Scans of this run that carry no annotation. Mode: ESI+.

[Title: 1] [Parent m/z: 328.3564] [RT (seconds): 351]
105.035 ... 10.1, 133.089 ... 8.9, 149.063 ... 16.0, 161.058 ... 7.4,
212.097 ... 8.3, 280.305 ... 8.6, 286.069 ... 7.1, 292.292 ... 10.1,
310.309 ... 100.0, 311.313 ... 25.4

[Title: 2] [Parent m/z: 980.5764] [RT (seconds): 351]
117.069 ... 82.9, 119.087 ... 62.9, 195.119 ... 78.6, 221.131 ... 71.4,
303.211 ... 80.0, 304.214 ... 74.3, 363.227 ... 71.4, 565.289 ... 68.6,
685.319 ... 91.4, 903.424 ... 100.0

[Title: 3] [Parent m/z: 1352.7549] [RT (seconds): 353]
131.085 ... 22.6, 144.093 ... 30.1, 251.150 ... 23.3, 309.207 ... 27.8,
556.311 ... 29.3, 1177.499 ... 54.2, 1237.531 ... 67.7, 1275.561 ... 24.1,
1297.531 ... 100.0, 1298.547 ... 52.6

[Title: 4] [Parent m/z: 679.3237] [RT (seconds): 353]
337.105 ... 100.0, 337.198 ... 8.6, 338.108 ... 24.3, 339.114 ... 6.0,
365.137 ... 86.0, 366.140 ... 31.4, 367.140 ... 6.0

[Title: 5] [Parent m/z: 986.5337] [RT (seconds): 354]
129.066 ... 71.0, 131.088 ... 81.6, 141.069 ... 100.0, 147.111 ... 92.1,
187.123 ... 84.2, 203.102 ... 73.7, 219.128 ... 71.0, 505.254 ... 81.6,
805.317 ... 94.7, 983.467 ... 100.0

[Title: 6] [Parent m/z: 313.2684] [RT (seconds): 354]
105.033 ... 30.3, 106.036 ... 9.0, 106.086 ... 14.7, 149.060 ... 100.0,
150.057 ... 9.3, 167.070 ... 11.7, 279.233 ... 6.4, 281.177 ... 6.1,
297.198 ... 6.8, 307.102 ... 6.6

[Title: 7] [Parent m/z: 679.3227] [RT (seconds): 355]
337.106 ... 100.0, 338.110 ... 24.4, 339.108 ... 8.9, 353.191 ... 4.0,
365.136 ... 48.9, 366.142 ... 16.7, 367.146 ... 4.8, 677.341 ... 7.0

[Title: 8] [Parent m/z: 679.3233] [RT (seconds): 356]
337.106 ... 100.0, 338.109 ... 21.4, 365.136 ... 77.8, 366.139 ... 13.3

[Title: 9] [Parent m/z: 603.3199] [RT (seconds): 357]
117.066 ... 8.6, 197.137 ... 10.0, 261.110 ... 89.4, 262.109 ... 13.6,
288.070 ... 8.6, 365.137 ... 100.0, 366.142 ... 16.9, 434.240 ... 8.6,
513.575 ... 9.0, 601.369 ... 14.6

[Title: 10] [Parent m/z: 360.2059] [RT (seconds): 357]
105.033 ... 41.2, 153.022 ... 4.3, 163.075 ... 100.0, 164.079 ... 10.1,
301.160 ... 4.4

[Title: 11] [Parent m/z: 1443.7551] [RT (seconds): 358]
521.295 ... 38.9, 1204.533 ... 36.3, 1263.529 ... 45.1, 1264.551 ... 43.4,
1323.560 ... 99.1, 1324.557 ... 46.9, 1326.583 ... 42.5, 1383.586 ... 98.3,
1384.593 ... 100.0, 1385.602 ... 60.2

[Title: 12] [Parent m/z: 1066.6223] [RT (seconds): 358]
91.054 ... 73.8, 105.070 ... 73.8, 143.088 ... 77.1, 167.086 ... 83.6,
206.109 ... 64.0, 247.149 ... 86.9, 389.251 ... 90.2, 651.322 ... 82.0,
831.393 ... 64.0, 989.454 ... 100.0

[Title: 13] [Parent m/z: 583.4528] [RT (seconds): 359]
133.085 ... 55.1, 233.187 ... 49.0, 302.230 ... 30.6, 312.182 ... 30.6,
451.242 ... 32.6, 574.874 ... 29.6, 575.375 ... 100.0, 581.318 ... 32.6,
581.363 ... 44.9, 581.422 ... 38.8

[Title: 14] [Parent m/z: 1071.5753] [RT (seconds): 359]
117.067 ... 68.7, 249.158 ... 73.4, 449.277 ... 82.8, 509.294 ... 73.4,
510.285 ... 79.7, 711.333 ... 68.7, 771.350 ... 68.7, 772.355 ... 78.1,
1067.509 ... 100.0, 1068.506 ... 73.4

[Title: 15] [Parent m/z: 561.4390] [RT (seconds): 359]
121.064 ... 100.0, 133.086 ... 60.0, 149.096 ... 58.4, 277.213 ... 55.4,
291.152 ... 58.4, 499.287 ... 75.4, 552.862 ... 63.1, 553.376 ... 78.5,
553.868 ... 66.2, 555.348 ... 69.2

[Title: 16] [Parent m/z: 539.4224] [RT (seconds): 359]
121.066 ... 40.8, 133.085 ... 37.7, 155.117 ... 36.7, 233.187 ... 64.3,
475.280 ... 46.9, 475.787 ... 38.8, 530.855 ... 80.6, 531.358 ... 100.0,
533.334 ... 36.7, 537.352 ... 37.7

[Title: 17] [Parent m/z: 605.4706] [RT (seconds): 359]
235.234 ... 10.7, 243.136 ... 11.1, 261.109 ... 61.5, 337.102 ... 27.9,
365.138 ... 100.0, 366.144 ... 24.2, 453.749 ... 11.9, 508.375 ... 11.9,
569.303 ... 11.5, 603.406 ... 55.3

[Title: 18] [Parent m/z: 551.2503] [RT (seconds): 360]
105.034 ... 29.7, 149.060 ... 100.0, 150.062 ... 10.1, 193.085 ... 37.5,
194.090 ... 9.5, 341.101 ... 13.1

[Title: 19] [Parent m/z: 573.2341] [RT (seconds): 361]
105.033 ... 17.3, 150.064 ... 23.9, 227.164 ... 14.5, 261.109 ... 48.2,
337.104 ... 100.0, 338.106 ... 17.3, 365.138 ... 73.7, 366.140 ... 30.6,
385.095 ... 14.9, 571.323 ... 17.3

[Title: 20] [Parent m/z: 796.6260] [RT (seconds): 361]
121.066 ... 47.5, 131.072 ... 45.6, 147.079 ... 33.7, 177.112 ... 34.7,
177.130 ... 58.4, 233.192 ... 100.0, 277.218 ... 40.6, 779.512 ... 76.2,
780.520 ... 34.7, 794.464 ... 36.6

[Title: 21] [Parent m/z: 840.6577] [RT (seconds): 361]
121.066 ... 60.8, 122.065 ... 52.7, 144.095 ... 33.8, 233.187 ... 100.0,
271.150 ... 47.3, 277.218 ... 77.0, 382.109 ... 35.2, 525.170 ... 39.2,
823.535 ... 41.9, 824.534 ... 41.9

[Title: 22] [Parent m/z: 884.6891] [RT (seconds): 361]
101.024 ... 100.0, 121.062 ... 97.2, 331.205 ... 77.1, 359.105 ... 85.7,
379.087 ... 82.9, 572.295 ... 100.0, 582.297 ... 88.5, 693.823 ... 94.3,
851.359 ... 80.0, 867.569 ... 100.0

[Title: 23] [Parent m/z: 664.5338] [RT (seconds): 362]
233.186 ... 20.4, 303.208 ... 17.3, 313.937 ... 18.5, 321.226 ... 21.0,
365.135 ... 80.3, 366.141 ... 29.0, 367.137 ... 18.5, 498.129 ... 30.9,
647.434 ... 100.0, 648.436 ... 39.5

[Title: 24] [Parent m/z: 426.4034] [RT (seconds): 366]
105.033 ... 100.0, 107.087 ... 55.6, 160.988 ... 84.4, 197.009 ... 51.1,
219.132 ... 53.3, 240.092 ... 53.3, 269.185 ... 55.6, 339.780 ... 60.0,
381.134 ... 60.0, 393.304 ... 53.3

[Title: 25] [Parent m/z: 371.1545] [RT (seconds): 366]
105.033 ... 84.2, 151.153 ... 10.0, 163.075 ... 100.0, 164.080 ... 22.3,
212.981 ... 11.7, 247.001 ... 10.7, 309.094 ... 15.1, 353.270 ... 12.7,
368.142 ... 11.3, 369.114 ... 14.1

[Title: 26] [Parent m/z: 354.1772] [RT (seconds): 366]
105.033 ... 100.0, 145.061 ... 22.1, 163.075 ... 84.2, 179.000 ... 24.2,
293.115 ... 26.3, 294.250 ... 22.1, 329.098 ... 25.3, 331.201 ... 36.8,
333.190 ... 25.3, 337.235 ... 46.3

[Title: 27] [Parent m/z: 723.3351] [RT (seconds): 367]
381.109 ... 100.0, 382.112 ... 32.0, 383.110 ... 10.3

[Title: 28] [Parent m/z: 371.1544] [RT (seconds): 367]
105.033 ... 80.7, 106.035 ... 16.1, 163.075 ... 100.0, 164.077 ... 8.7,
235.002 ... 4.6, 255.016 ... 5.8, 293.032 ... 8.5, 295.044 ... 6.3,
309.095 ... 14.1, 369.114 ... 5.5

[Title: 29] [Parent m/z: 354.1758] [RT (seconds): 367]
105.033 ... 62.3, 105.074 ... 18.0, 106.034 ... 18.9, 128.062 ... 20.5,
163.076 ... 100.0, 164.080 ... 18.0, 235.133 ... 18.9, 273.285 ... 20.5,
294.122 ... 36.9, 303.081 ... 19.7

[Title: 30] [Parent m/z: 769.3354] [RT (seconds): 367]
105.032 ... 12.0, 163.071 ... 9.3, 197.011 ... 9.6, 215.024 ... 8.2,
399.111 ... 9.0, 427.106 ... 100.0, 428.110 ... 32.4, 429.108 ... 10.6,
445.117 ... 35.1, 446.123 ... 13.6

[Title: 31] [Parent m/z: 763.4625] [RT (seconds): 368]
105.032 ... 17.6, 179.002 ... 15.5, 321.147 ... 13.4, 365.136 ... 20.6,
419.076 ... 12.8, 421.233 ... 100.0, 422.230 ... 14.3, 435.080 ... 18.8,
437.082 ... 13.1, 761.224 ... 11.9

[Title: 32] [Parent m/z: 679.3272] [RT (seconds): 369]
337.105 ... 32.6, 338.107 ... 8.3, 365.136 ... 100.0, 366.139 ... 24.7,
367.141 ... 4.2

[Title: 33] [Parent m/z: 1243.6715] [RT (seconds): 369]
221.126 ... 48.5, 273.163 ... 42.3, 381.251 ... 44.3, 441.281 ... 44.3,
1003.447 ... 76.3, 1004.464 ... 56.7, 1063.479 ... 63.9, 1123.492 ... 100.0,
1183.513 ... 57.7, 1184.527 ... 50.5

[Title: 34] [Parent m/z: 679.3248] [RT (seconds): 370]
337.104 ... 41.4, 338.105 ... 7.7, 365.136 ... 100.0, 366.138 ... 26.5

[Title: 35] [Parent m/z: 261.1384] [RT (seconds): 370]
113.052 ... 47.4, 122.072 ... 43.9, 145.097 ... 70.2, 163.985 ... 49.1,
217.024 ... 36.8, 224.009 ... 40.4, 229.168 ... 38.6, 245.226 ... 100.0,
249.093 ... 36.8, 251.143 ... 38.6

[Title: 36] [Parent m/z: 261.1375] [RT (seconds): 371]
141.094 ... 52.2, 147.116 ... 100.0, 149.133 ... 52.2, 163.157 ... 47.8,
184.991 ... 63.1, 198.115 ... 47.8, 209.151 ... 45.7, 219.214 ... 50.0,
245.230 ... 58.7, 251.153 ... 52.2

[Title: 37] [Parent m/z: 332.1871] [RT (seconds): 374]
103.056 ... 4.7, 105.034 ... 36.5, 105.070 ... 5.3, 106.035 ... 8.4,
109.099 ... 5.1, 149.023 ... 4.7, 149.059 ... 100.0, 150.062 ... 35.2,
165.136 ... 5.9, 322.691 ... 5.5

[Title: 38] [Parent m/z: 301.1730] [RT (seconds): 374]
93.912 ... 27.1, 133.101 ... 30.6, 149.953 ... 27.1, 168.146 ... 29.4,
186.121 ... 28.2, 187.104 ... 31.8, 237.995 ... 28.2, 238.173 ... 30.6,
245.079 ... 100.0, 263.239 ... 29.4

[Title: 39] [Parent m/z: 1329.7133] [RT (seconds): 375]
117.070 ... 24.7, 1089.491 ... 38.9, 1090.508 ... 26.6, 1091.492 ... 24.7,
1149.513 ... 42.2, 1209.533 ... 48.7, 1210.527 ... 40.9, 1269.552 ... 100.0,
1270.543 ... 28.6, 1271.549 ... 42.2

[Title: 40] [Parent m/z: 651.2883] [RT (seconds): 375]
337.104 ... 100.0, 337.207 ... 10.1, 338.106 ... 21.3, 353.195 ... 4.8,
365.131 ... 5.5

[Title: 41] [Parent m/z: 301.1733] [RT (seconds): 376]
133.082 ... 91.6, 133.101 ... 91.6, 145.101 ... 91.6, 164.143 ... 91.6,
183.028 ... 91.6, 184.149 ... 87.5, 230.103 ... 87.5, 257.133 ... 87.5,
258.906 ... 91.6, 268.765 ... 100.0

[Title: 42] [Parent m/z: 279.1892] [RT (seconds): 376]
121.028 ... 16.0, 149.023 ... 100.0, 150.028 ... 11.7

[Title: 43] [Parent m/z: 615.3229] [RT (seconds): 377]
227.201 ... 13.6, 228.206 ... 4.9, 337.104 ... 100.0, 338.106 ... 28.7,
339.109 ... 5.5, 597.417 ... 9.6

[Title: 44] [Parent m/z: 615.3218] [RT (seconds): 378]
133.087 ... 4.8, 227.203 ... 9.1, 249.157 ... 5.2, 301.142 ... 4.9,
337.105 ... 100.0, 338.108 ... 32.9, 372.243 ... 4.3, 408.297 ... 4.7,
577.384 ... 6.2, 595.401 ... 10.1

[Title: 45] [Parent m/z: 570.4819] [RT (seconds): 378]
149.025 ... 13.8, 205.084 ... 15.0, 227.199 ... 100.0, 228.200 ... 20.2,
337.104 ... 19.8, 359.285 ... 14.2, 365.144 ... 13.4, 553.390 ... 28.1,
554.401 ... 16.2, 568.213 ... 13.8

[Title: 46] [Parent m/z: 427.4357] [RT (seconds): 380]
126.063 ... 5.4, 143.106 ... 5.9, 259.127 ... 5.9, 324.326 ... 100.0,
325.333 ... 28.6, 326.339 ... 7.3, 367.254 ... 5.9, 407.137 ... 5.7,
409.371 ... 5.4, 425.258 ... 5.4

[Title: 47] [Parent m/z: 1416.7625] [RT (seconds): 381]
351.195 ... 45.2, 443.200 ... 53.2, 494.318 ... 59.7, 702.385 ... 51.6,
1235.533 ... 59.7, 1295.560 ... 54.9, 1296.575 ... 62.9, 1355.596 ... 100.0,
1356.582 ... 58.1, 1356.594 ... 93.6

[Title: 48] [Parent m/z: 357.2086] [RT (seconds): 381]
105.034 ... 36.9, 119.052 ... 16.3, 163.076 ... 100.0, 177.087 ... 25.6,
178.091 ... 11.6, 226.217 ... 7.0, 252.958 ... 7.3, 338.338 ... 17.2,
339.347 ... 9.3, 357.206 ... 9.9

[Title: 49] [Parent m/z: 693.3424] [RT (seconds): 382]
107.091 ... 8.3, 189.125 ... 9.3, 227.130 ... 8.7, 239.190 ... 9.6,
337.105 ... 47.1, 338.102 ... 10.6, 379.151 ... 100.0, 380.154 ... 28.2,
559.097 ... 9.6, 690.973 ... 13.1

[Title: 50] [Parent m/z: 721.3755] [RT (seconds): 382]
135.114 ... 12.6, 365.137 ... 65.0, 366.145 ... 11.7, 379.152 ... 100.0,
380.155 ... 10.2, 410.253 ... 10.8, 470.230 ... 8.7, 484.088 ... 11.7,
687.349 ... 9.6, 705.474 ... 10.2

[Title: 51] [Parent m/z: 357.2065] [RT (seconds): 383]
105.033 ... 44.1, 119.048 ... 24.7, 121.106 ... 6.5, 163.075 ... 100.0,
164.079 ... 7.1, 177.091 ... 46.8, 264.240 ... 6.8, 275.139 ... 6.8,
338.340 ... 28.5, 339.341 ... 16.8

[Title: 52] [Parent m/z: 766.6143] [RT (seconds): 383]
135.088 ... 37.2, 247.208 ... 74.4, 337.106 ... 47.7, 365.133 ... 41.9,
427.895 ... 32.6, 530.106 ... 39.5, 590.251 ... 32.6, 749.502 ... 100.0,
750.514 ... 48.8, 763.423 ... 40.7

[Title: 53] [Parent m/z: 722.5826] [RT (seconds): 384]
231.192 ... 17.2, 365.137 ... 68.4, 366.145 ... 28.7, 379.152 ... 100.0,
380.156 ... 16.7, 381.095 ... 23.4, 705.482 ... 47.4, 706.493 ... 14.4,
707.486 ... 13.9, 720.487 ... 13.9

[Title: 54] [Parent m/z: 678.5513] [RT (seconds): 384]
337.105 ... 46.7, 338.107 ... 14.1, 365.136 ... 100.0, 366.142 ... 14.0,
379.160 ... 4.7, 661.454 ... 6.5

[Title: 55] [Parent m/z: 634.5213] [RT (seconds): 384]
135.076 ... 9.1, 149.097 ... 12.1, 319.222 ... 14.1, 337.104 ... 100.0,
338.108 ... 25.5, 338.199 ... 9.1, 425.259 ... 9.4, 435.206 ... 9.1,
491.280 ... 10.7, 617.432 ... 29.2

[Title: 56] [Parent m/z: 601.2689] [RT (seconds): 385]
105.036 ... 20.1, 149.058 ... 39.7, 150.067 ... 23.6, 221.137 ... 19.0,
261.111 ... 35.6, 365.137 ... 100.0, 366.139 ... 32.2, 505.293 ... 21.3,
583.438 ... 23.6, 593.906 ... 32.2

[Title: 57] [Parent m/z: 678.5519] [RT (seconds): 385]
121.061 ... 4.9, 177.110 ... 4.3, 291.233 ... 4.1, 337.104 ... 52.3,
338.108 ... 13.7, 365.136 ... 100.0, 366.140 ... 29.7, 367.140 ... 4.6,
661.451 ... 19.3, 662.464 ... 6.3

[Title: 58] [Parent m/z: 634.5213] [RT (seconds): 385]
91.053 ... 21.5, 121.101 ... 21.0, 221.136 ... 21.0, 247.204 ... 22.9,
291.229 ... 31.2, 335.259 ... 26.3, 337.103 ... 71.2, 365.136 ... 23.9,
617.422 ... 100.0, 618.431 ... 22.0

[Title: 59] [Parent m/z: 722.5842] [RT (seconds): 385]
114.105 ... 19.9, 117.089 ... 33.1, 137.098 ... 19.1, 323.188 ... 22.1,
365.140 ... 85.3, 366.139 ... 43.4, 367.136 ... 23.5, 379.152 ... 100.0,
380.154 ... 40.4, 689.931 ... 22.1

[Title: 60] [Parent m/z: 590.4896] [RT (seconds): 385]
121.064 ... 25.9, 133.085 ... 50.4, 177.115 ... 41.3, 291.235 ... 25.2,
379.152 ... 25.2, 447.256 ... 30.8, 573.400 ... 100.0, 574.404 ... 65.1,
588.276 ... 23.1, 588.381 ... 30.8

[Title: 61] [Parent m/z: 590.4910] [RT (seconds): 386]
133.083 ... 20.1, 235.115 ... 13.5, 291.235 ... 29.2, 335.255 ... 11.3,
447.263 ... 15.7, 448.266 ... 18.6, 560.840 ... 15.0, 573.397 ... 100.0,
574.396 ... 46.0, 590.495 ... 11.7

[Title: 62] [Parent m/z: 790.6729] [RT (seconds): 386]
133.085 ... 96.1, 177.113 ... 50.0, 193.096 ... 51.9, 271.153 ... 48.1,
275.178 ... 50.0, 434.215 ... 50.0, 461.079 ... 44.2, 502.260 ... 50.0,
773.573 ... 73.1, 788.577 ... 100.0

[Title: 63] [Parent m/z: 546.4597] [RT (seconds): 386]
121.060 ... 16.3, 133.084 ... 19.0, 247.208 ... 20.0, 291.230 ... 42.0,
335.258 ... 21.7, 337.106 ... 32.7, 403.235 ... 46.0, 404.237 ... 18.0,
529.373 ... 100.0, 530.381 ... 41.3

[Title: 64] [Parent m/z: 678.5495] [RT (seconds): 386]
149.099 ... 4.4, 337.104 ... 54.3, 338.107 ... 23.4, 339.105 ... 7.4,
365.135 ... 100.0, 366.139 ... 30.0, 661.458 ... 8.1

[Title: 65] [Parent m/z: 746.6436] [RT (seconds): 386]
125.136 ... 30.4, 252.155 ... 25.5, 265.164 ... 42.2, 395.239 ... 36.3,
458.214 ... 27.5, 684.178 ... 30.4, 728.516 ... 37.3, 729.543 ... 57.8,
730.545 ... 43.1, 744.544 ... 100.0

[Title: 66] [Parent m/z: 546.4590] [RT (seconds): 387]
133.083 ... 14.6, 177.111 ... 30.0, 247.207 ... 17.4, 291.230 ... 13.4,
335.254 ... 16.6, 336.255 ... 11.7, 337.108 ... 31.7, 403.232 ... 35.2,
529.374 ... 100.0, 530.375 ... 48.6

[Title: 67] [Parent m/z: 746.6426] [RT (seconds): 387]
125.069 ... 34.2, 133.085 ... 40.5, 233.134 ... 36.7, 320.178 ... 36.7,
534.813 ... 40.5, 544.980 ... 36.7, 729.534 ... 44.3, 730.533 ... 36.7,
743.417 ... 36.7, 744.543 ... 100.0

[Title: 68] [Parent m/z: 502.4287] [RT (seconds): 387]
121.066 ... 11.3, 133.083 ... 23.5, 177.112 ... 16.7, 271.145 ... 11.6,
291.233 ... 22.2, 359.207 ... 57.3, 360.208 ... 11.3, 472.323 ... 10.2,
485.347 ... 100.0, 486.351 ... 28.7

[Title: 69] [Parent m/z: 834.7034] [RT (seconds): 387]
177.111 ... 43.3, 194.042 ... 37.3, 209.133 ... 56.7, 211.133 ... 37.3,
539.725 ... 37.3, 568.814 ... 38.8, 723.309 ... 38.8, 782.433 ... 58.2,
817.591 ... 88.0, 832.598 ... 100.0

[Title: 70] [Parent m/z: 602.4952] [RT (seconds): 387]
233.079 ... 88.4, 261.109 ... 31.1, 365.133 ... 100.0, 366.140 ... 51.5,
381.095 ... 90.5, 382.094 ... 49.4, 593.926 ... 19.1, 594.409 ... 24.1,
600.376 ... 27.4, 600.886 ... 23.7

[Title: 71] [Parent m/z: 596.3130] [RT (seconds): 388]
105.033 ... 66.9, 149.060 ... 62.4, 163.075 ... 100.0, 164.079 ... 33.1,
177.113 ... 19.5, 193.085 ... 79.6, 194.087 ... 15.2, 221.116 ... 18.1,
341.101 ... 44.8, 342.106 ... 15.7

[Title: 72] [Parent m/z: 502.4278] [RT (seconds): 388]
133.088 ... 19.9, 177.114 ... 33.6, 209.110 ... 14.1, 261.113 ... 14.5,
335.255 ... 30.3, 359.208 ... 53.5, 472.295 ... 19.9, 485.345 ... 100.0,
486.344 ... 24.1, 487.351 ... 20.3

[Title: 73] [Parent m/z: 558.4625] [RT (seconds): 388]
133.084 ... 51.8, 289.163 ... 25.3, 333.188 ... 24.7, 549.887 ... 100.0,
550.393 ... 58.2, 550.900 ... 39.4, 552.365 ... 30.6, 552.862 ... 33.5,
556.348 ... 41.2, 556.850 ... 44.1

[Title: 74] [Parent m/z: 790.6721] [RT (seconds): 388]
177.108 ... 56.2, 184.114 ... 37.0, 264.273 ... 38.4, 575.858 ... 39.7,
649.282 ... 38.4, 771.536 ... 46.6, 773.572 ... 100.0, 774.556 ... 41.1,
787.480 ... 41.1, 788.580 ... 79.4

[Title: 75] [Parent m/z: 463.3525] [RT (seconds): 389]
114.137 ... 79.1, 133.088 ... 100.0, 155.102 ... 60.5, 177.110 ... 88.4,
199.122 ... 76.8, 283.174 ... 97.6, 323.245 ... 60.5, 362.229 ... 62.8,
423.179 ... 69.8, 429.291 ... 62.8

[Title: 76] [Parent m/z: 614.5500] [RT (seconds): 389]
133.086 ... 38.2, 221.137 ... 19.4, 321.265 ... 32.1, 337.100 ... 45.5,
595.446 ... 40.6, 596.438 ... 29.7, 597.454 ... 100.0, 598.460 ... 21.2,
599.459 ... 25.5, 612.469 ... 93.9

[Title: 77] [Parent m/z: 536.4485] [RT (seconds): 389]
124.081 ... 25.4, 133.085 ... 34.6, 436.771 ... 31.2, 527.878 ... 100.0,
528.385 ... 77.0, 528.875 ... 26.3, 530.357 ... 55.1, 530.859 ... 20.0,
533.381 ... 25.9, 534.846 ... 22.4

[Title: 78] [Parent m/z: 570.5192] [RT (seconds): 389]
133.085 ... 16.4, 199.122 ... 13.0, 221.136 ... 13.9, 337.105 ... 14.4,
371.229 ... 19.8, 372.231 ... 13.3, 551.412 ... 20.7, 553.427 ... 100.0,
554.435 ... 25.5, 568.438 ... 32.0

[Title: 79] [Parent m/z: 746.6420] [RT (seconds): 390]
201.110 ... 21.3, 315.290 ... 30.3, 547.325 ... 25.4, 582.389 ... 24.6,
608.783 ... 22.9, 627.283 ... 27.0, 729.535 ... 100.0, 730.533 ... 44.2,
731.540 ... 23.8, 744.544 ... 72.2

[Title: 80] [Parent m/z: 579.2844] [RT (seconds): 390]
105.033 ... 26.0, 149.059 ... 49.6, 163.075 ... 100.0, 193.084 ... 43.3,
315.285 ... 13.0, 341.103 ... 13.4, 480.791 ... 14.5, 572.404 ... 11.8,
576.420 ... 12.0, 577.421 ... 11.3

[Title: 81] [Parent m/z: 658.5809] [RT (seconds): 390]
133.083 ... 94.3, 177.113 ... 36.0, 221.144 ... 39.3, 265.165 ... 32.8,
309.189 ... 45.9, 639.466 ... 45.9, 641.485 ... 100.0, 642.480 ... 82.7,
643.498 ... 32.0, 656.490 ... 63.9

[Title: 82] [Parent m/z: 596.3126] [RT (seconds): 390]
105.033 ... 78.6, 106.034 ... 11.1, 149.059 ... 100.0, 150.062 ... 18.5,
163.075 ... 98.8, 193.085 ... 55.9, 221.117 ... 23.0, 341.100 ... 83.1,
369.133 ... 27.2, 399.144 ... 21.4

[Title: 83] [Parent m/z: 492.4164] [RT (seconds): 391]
133.087 ... 33.0, 221.140 ... 15.0, 392.745 ... 22.4, 483.852 ... 100.0,
484.352 ... 58.8, 484.854 ... 23.2, 486.326 ... 58.3, 486.838 ... 25.3,
490.315 ... 27.7, 490.815 ... 21.4

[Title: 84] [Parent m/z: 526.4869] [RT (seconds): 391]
133.086 ... 34.6, 227.128 ... 12.4, 271.271 ... 21.6, 327.200 ... 52.7,
494.818 ... 12.7, 507.380 ... 22.9, 509.407 ... 100.0, 510.406 ... 34.0,
511.406 ... 14.6, 524.413 ... 25.1

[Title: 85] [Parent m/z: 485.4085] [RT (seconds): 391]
133.084 ... 28.1, 271.256 ... 24.7, 465.378 ... 56.6, 475.841 ... 29.4,
476.841 ... 100.0, 477.340 ... 37.5, 479.320 ... 32.8, 482.404 ... 57.4,
483.405 ... 74.5, 483.853 ... 77.4

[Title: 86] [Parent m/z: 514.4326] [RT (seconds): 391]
133.085 ... 13.7, 414.759 ... 17.0, 415.258 ... 15.6, 417.240 ... 17.9,
505.861 ... 100.0, 506.369 ... 32.7, 506.865 ... 22.6, 508.343 ... 20.9,
508.842 ... 14.2, 512.315 ... 12.0

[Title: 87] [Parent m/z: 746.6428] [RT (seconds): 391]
133.086 ... 39.1, 177.112 ... 44.4, 185.129 ... 16.9, 309.192 ... 20.6,
483.362 ... 29.1, 547.326 ... 31.2, 729.536 ... 100.0, 730.535 ... 32.3,
731.528 ... 23.3, 744.547 ... 40.7

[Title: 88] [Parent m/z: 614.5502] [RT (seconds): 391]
133.087 ... 70.1, 199.129 ... 19.4, 221.139 ... 22.9, 337.106 ... 30.8,
415.255 ... 34.4, 595.445 ... 22.5, 597.455 ... 100.0, 598.457 ... 48.9,
599.463 ... 18.5, 612.470 ... 49.4

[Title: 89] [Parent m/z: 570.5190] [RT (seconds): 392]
133.085 ... 33.2, 177.112 ... 39.3, 221.138 ... 20.0, 353.218 ... 15.0,
371.226 ... 35.5, 465.385 ... 15.0, 551.412 ... 18.3, 553.431 ... 100.0,
554.433 ... 37.6, 568.440 ... 51.8

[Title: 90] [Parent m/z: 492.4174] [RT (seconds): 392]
384.736 ... 14.6, 392.750 ... 32.7, 393.247 ... 16.0, 395.223 ... 25.3,
395.732 ... 14.9, 483.848 ... 63.7, 484.350 ... 100.0, 484.853 ... 22.4,
486.330 ... 69.0, 486.827 ... 28.1

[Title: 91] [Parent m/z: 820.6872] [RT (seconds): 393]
131.074 ... 40.6, 133.086 ... 44.6, 177.113 ... 68.3, 230.157 ... 31.7,
265.169 ... 50.5, 397.247 ... 38.6, 803.573 ... 100.0, 804.578 ... 40.6,
817.601 ... 55.4, 818.583 ... 81.2

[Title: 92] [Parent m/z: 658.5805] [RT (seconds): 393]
133.084 ... 12.5, 177.115 ... 10.2, 309.191 ... 9.0, 459.285 ... 16.7,
639.465 ... 10.4, 641.482 ... 100.0, 641.558 ... 8.6, 642.486 ... 31.4,
643.489 ... 16.9, 656.489 ... 21.0

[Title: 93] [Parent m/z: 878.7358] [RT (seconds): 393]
125.096 ... 46.7, 133.089 ... 46.7, 177.110 ... 50.0, 309.200 ... 60.0,
318.988 ... 50.0, 472.790 ... 46.7, 533.264 ... 45.0, 861.612 ... 100.0,
862.619 ... 66.6, 876.618 ... 50.0

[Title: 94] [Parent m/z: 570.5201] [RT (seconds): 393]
133.084 ... 43.2, 177.114 ... 27.3, 221.137 ... 39.6, 271.261 ... 20.3,
315.285 ... 23.8, 353.208 ... 28.6, 371.223 ... 86.3, 553.434 ... 100.0,
554.429 ... 29.5, 568.437 ... 44.5

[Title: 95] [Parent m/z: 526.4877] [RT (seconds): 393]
133.087 ... 30.1, 177.113 ... 16.7, 221.140 ... 16.1, 265.166 ... 17.8,
315.295 ... 10.9, 327.201 ... 45.3, 507.388 ... 17.0, 508.394 ... 12.2,
509.403 ... 100.0, 510.406 ... 30.1

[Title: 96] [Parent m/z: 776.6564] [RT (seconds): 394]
133.084 ... 61.6, 177.113 ... 87.0, 221.137 ... 61.1, 309.195 ... 35.1,
397.241 ... 41.6, 441.269 ... 32.4, 759.548 ... 100.0, 760.545 ... 34.1,
773.564 ... 44.3, 774.563 ... 30.8

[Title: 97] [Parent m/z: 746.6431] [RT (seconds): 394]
111.118 ... 14.1, 133.087 ... 19.2, 177.112 ... 22.2, 271.264 ... 16.5,
315.290 ... 13.1, 353.228 ... 13.5, 547.337 ... 14.1, 729.536 ... 100.0,
730.540 ... 32.3, 731.538 ... 37.7

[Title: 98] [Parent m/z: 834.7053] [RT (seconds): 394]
133.087 ... 33.0, 263.072 ... 24.1, 309.186 ... 33.9, 315.299 ... 32.1,
476.967 ... 26.8, 529.308 ... 31.2, 690.783 ... 25.9, 705.445 ... 25.0,
817.590 ... 100.0, 818.589 ... 45.5

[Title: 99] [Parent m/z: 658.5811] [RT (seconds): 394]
177.115 ... 20.7, 189.045 ... 18.9, 221.142 ... 21.2, 265.164 ... 23.5,
271.266 ... 20.7, 459.278 ... 24.0, 571.330 ... 19.8, 641.485 ... 100.0,
642.491 ... 46.1, 656.491 ... 30.4

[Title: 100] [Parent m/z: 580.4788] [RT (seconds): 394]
133.085 ... 40.3, 177.113 ... 23.6, 267.160 ... 25.7, 271.265 ... 20.9,
483.269 ... 22.0, 571.906 ... 100.0, 572.409 ... 27.2, 572.903 ... 25.1,
574.381 ... 24.6, 577.420 ... 36.1

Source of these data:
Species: Homo sapiens
MS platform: maXis
Sample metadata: material: skin swab
Dataset: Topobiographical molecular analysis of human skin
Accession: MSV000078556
